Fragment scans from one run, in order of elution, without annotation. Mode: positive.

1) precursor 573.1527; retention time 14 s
(407.1047 90), (402.0760 14), (351.0602 20), (347.0840 18), (342.0553 89),
(329.0721 15), (305.0713 36), (287.0617 15), (270.0325 21), (269.0504 13),
(263.0614 14), (257.0515 21), (249.0278 17), (245.0509 100), (227.0407 48),
(219.0177 16), (210.0130 14), (204.0131 13), (185.0296 33), (173.0300 22),
(155.0191 35), (143.0191 19)

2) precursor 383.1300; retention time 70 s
(380.4496 3), (260.1355 3), (247.2952 2), (241.0399 19), (239.0245 4),
(224.0335 4), (223.0297 100), (221.0139 10), (171.8064 2)

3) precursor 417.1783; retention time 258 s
(417.1804 100), (181.0490 7), (176.1537 3), (173.0601 3), (167.0703 23),
(122.8990 3), (70.0657 3)

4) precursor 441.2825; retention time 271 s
(441.2828 100), (293.7801 1), (287.7289 1), (265.1544 2), (178.0587 2),
(177.0551 35), (175.0227 1), (164.1316 1), (145.0288 14), (131.0902 1),
(97.0282 1)

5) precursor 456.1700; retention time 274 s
(433.1584 15), (369.1955 13), (351.1833 71), (333.1743 69), (315.1624 11),
(269.1065 17), (259.1293 8), (247.0851 47), (245.0721 10), (229.0756 100),
(126.8523 7), (79.0386 7), (66.0752 6), (50.0597 5)

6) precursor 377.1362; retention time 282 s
(377.1364 100), (268.3136 5), (257.0785 9), (74.0603 5), (70.0655 6)

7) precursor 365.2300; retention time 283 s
(365.2305 100), (339.7597 9), (154.9925 6), (138.0552 12), (93.0701 7),
(72.0809 11), (70.0654 6)

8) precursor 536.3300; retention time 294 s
(184.0739 100), (125.0005 5), (104.1070 34), (86.0967 19)

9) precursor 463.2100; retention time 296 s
(463.2166 11), (445.2046 32), (428.1958 6), (427.1944 61), (425.1782 5),
(410.1837 5), (409.1837 100), (407.1674 25), (389.1583 6), (363.7792 3),
(337.2527 11), (306.0468 3), (227.1809 4), (227.1428 4), (209.1323 6),
(208.0649 3), (199.1486 4), (164.0624 3), (155.0688 3), (126.0219 21),
(100.8537 3), (56.9087 2)

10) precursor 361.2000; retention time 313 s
(361.1986 100), (255.1737 11), (246.9513 8), (185.0968 11), (140.1307 9),
(52.9319 7), (50.9126 5)

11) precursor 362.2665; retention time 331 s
(362.2677 100), (193.1398 6), (171.8366 5), (116.8444 5)

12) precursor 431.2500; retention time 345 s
(431.2467 100), (413.2364 89), (395.2267 13), (379.9109 6), (375.1661 8),
(288.2863 6)

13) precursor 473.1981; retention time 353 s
(473.1981 100), (463.0550 4), (455.1858 21), (337.2057 36), (319.1943 32),
(246.9889 3), (245.7349 3), (228.9786 27), (223.9797 2), (210.9679 19),
(190.9631 6), (184.0739 11), (172.9527 32), (154.9416 19), (136.9316 5),
(119.8430 2)

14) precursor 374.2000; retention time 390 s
(369.1974 16), (351.1854 100), (333.1769 47), (184.9038 4), (74.9967 4),
(60.0444 3)

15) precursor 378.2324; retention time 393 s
(378.2280 4), (360.2206 2), (356.2209 6), (355.2168 69), (338.2085 8),
(337.2470 3), (337.2054 100), (337.1701 4), (320.1983 3), (319.2320 2),
(319.1950 39), (261.1014 10), (259.1223 8), (244.0949 2), (243.0912 19),
(241.1121 14), (185.0119 2), (148.1532 1), (136.0928 1), (56.9655 2)

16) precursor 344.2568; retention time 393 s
(344.2587 100), (225.2733 5), (115.9096 5), (105.8650 6), (97.1014 6),
(95.0855 6), (69.0706 5)

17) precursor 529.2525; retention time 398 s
(529.2483 21), (465.1699 8), (437.2039 73), (226.9416 11), (198.9751 100),
(155.0560 5)

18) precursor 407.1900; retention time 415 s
(407.1901 3), (334.1547 13), (333.1517 100), (332.1543 3), (331.1359 15),
(329.1199 7), (283.1158 3), (281.0989 4), (279.1054 1), (278.0963 2),
(275.0732 2), (255.0671 3), (243.0683 1), (241.0511 4), (237.0572 2),
(227.0525 2), (223.0423 2), (201.0371 1), (165.0001 1), (146.9741 1),
(90.9479 3), (72.9375 2)

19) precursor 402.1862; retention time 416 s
(402.1851 2), (361.1481 2), (344.1437 2), (330.1598 12), (329.1572 100),
(328.1491 18), (327.1413 6), (326.1330 2), (325.1268 2), (302.3494 1),
(300.1156 2), (285.0936 2), (278.0973 2), (253.0892 2), (252.0818 8),
(251.0728 2), (240.0762 1), (239.0740 5), (158.9751 2), (113.8732 1),
(91.9318 1), (51.9405 2)

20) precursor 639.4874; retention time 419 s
(639.4911 6), (375.2430 6), (358.2330 5), (357.2324 66), (340.2245 6),
(339.2213 100), (321.2090 30), (279.2286 4), (266.9313 4), (164.1512 4)

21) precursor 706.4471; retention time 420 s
(677.8236 9), (630.0894 8), (333.1516 100), (332.1461 40), (259.0625 14),
(238.8457 7), (184.0746 11), (163.0897 7), (98.8904 7), (86.0967 12)

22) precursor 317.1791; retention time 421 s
(317.1781 100), (253.9131 6), (204.0005 5), (189.9037 5), (137.9150 6),
(125.9491 5), (110.9415 6), (107.0954 5), (85.0017 5)

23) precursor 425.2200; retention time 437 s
(425.2159 100), (365.1928 25), (281.1362 5), (234.1265 5), (203.0992 5),
(163.0275 6), (111.9319 5), (88.1108 4), (75.9901 4), (57.0008 4)

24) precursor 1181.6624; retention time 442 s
(576.6638 5), (535.1479 10), (437.1090 12), (436.0987 7), (435.0925 27),
(428.1555 6), (335.1678 33), (332.1774 10), (331.1733 100), (329.1581 8),
(111.0524 5), (91.8983 5), (91.0725 5), (81.0701 6), (54.9630 5)

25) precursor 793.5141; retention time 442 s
(439.2391 6), (427.1463 1), (394.2360 2), (393.2325 37), (360.2228 6),
(355.2171 2), (338.2088 5), (337.2054 100), (332.0500 1), (320.1993 5),
(319.1948 78), (190.0999 1), (184.0738 2)

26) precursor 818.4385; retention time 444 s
(441.1907 3), (428.1620 13), (326.2137 6), (325.2115 100), (279.1679 3),
(276.0363 4), (225.9090 3), (221.8452 3), (210.8360 3), (174.8411 3),
(153.8728 3), (109.8412 3), (88.9976 21), (62.9821 16)

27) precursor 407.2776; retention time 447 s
(407.2779 69), (347.2611 5), (335.1675 100), (334.1726 40), (333.1736 55),
(331.1564 8), (169.0265 35), (160.9557 4), (113.0001 16), (81.0702 4),
(69.0700 5), (67.0546 4)

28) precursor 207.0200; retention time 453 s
(184.0019 11), (165.9914 6), (156.9911 5), (142.9748 2), (138.9803 2),
(133.9749 38), (116.9724 5), (115.9643 100), (102.9565 1), (84.9598 1),
(84.9459 1), (74.9379 1)

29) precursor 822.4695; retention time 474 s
(822.4722 8), (695.9938 2), (430.1769 21), (328.2313 4), (327.2276 100),
(262.7502 2), (168.0331 2), (165.9311 3), (88.9977 28), (86.0967 2),
(62.9822 11)

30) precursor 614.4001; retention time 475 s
(412.4396 3), (372.1054 3), (335.1646 11), (334.1593 100), (332.1438 15),
(309.1143 5), (289.0874 4), (278.0963 14), (277.0881 13), (275.0717 11),
(255.0676 4), (251.0732 4), (238.0672 4), (229.0684 4), (197.9985 4),
(171.9799 4), (165.9715 5), (151.9770 5), (129.9716 6), (90.9478 4),
(72.9376 7), (55.9351 11)

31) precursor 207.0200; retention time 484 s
(184.0019 11), (165.9913 6), (156.9910 7), (142.9753 1), (138.9804 2),
(133.9749 39), (116.9722 6), (115.9643 100), (84.9460 1)

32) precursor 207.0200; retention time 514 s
(184.0018 11), (165.9912 6), (156.9909 6), (142.9750 1), (138.9800 2),
(133.9748 40), (116.9723 6), (115.9642 100), (102.9565 1), (84.9459 1)

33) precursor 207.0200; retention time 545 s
(184.0018 12), (165.9913 6), (165.1135 1), (156.9909 6), (142.9750 1),
(138.9802 1), (133.9748 39), (131.9744 1), (116.9723 6), (115.9643 100),
(113.9639 2), (102.9565 1), (84.9460 1)

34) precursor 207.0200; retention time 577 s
(207.0191 1), (184.0018 12), (165.9913 7), (165.1136 2), (156.9910 6),
(148.0872 1), (142.9755 2), (138.9807 2), (133.9749 43), (116.9724 6),
(115.9643 100), (113.9643 1), (102.9567 1), (84.9462 1), (74.9380 1)

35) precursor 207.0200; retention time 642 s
(189.0914 2), (185.1247 1), (184.0014 11), (165.9910 5), (165.1138 2),
(156.9911 7), (148.0870 1), (133.9749 36), (116.9722 7), (115.9643 100),
(102.9563 1), (58.0658 1)

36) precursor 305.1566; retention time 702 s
(305.1570 100), (265.1526 3), (250.7271 3), (165.8729 4), (90.9770 12),
(90.8629 3), (80.0497 3)

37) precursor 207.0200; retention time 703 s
(184.0019 13), (166.0976 2), (165.9915 6), (165.1136 4), (156.9908 7),
(148.0874 2), (142.9752 2), (138.9803 1), (133.9748 40), (131.9746 2),
(124.0873 4), (116.9721 6), (115.9642 100), (114.9660 1), (113.9639 5)

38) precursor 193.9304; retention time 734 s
(193.9306 55), (188.9250 100), (171.0382 4), (170.9728 19), (170.9441 3),
(170.9145 28), (153.0277 3), (148.9770 2), (148.9559 2), (142.9785 11),
(141.9706 4), (135.0443 99), (131.9746 3), (129.9793 10), (113.9639 4),
(111.9687 26), (107.9600 5), (107.0492 4), (82.9334 3), (70.9422 3),
(58.0657 27), (50.9270 2)

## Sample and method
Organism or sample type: Mus musculus
Instrument: Q Exactive
This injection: extract: methanol-water (1:1); material: stomach; method: reverse phase C18, positive ESI, Q Exactive
Project: ABX 3D Mouse Plates 1-16
Tags: 3DMouse
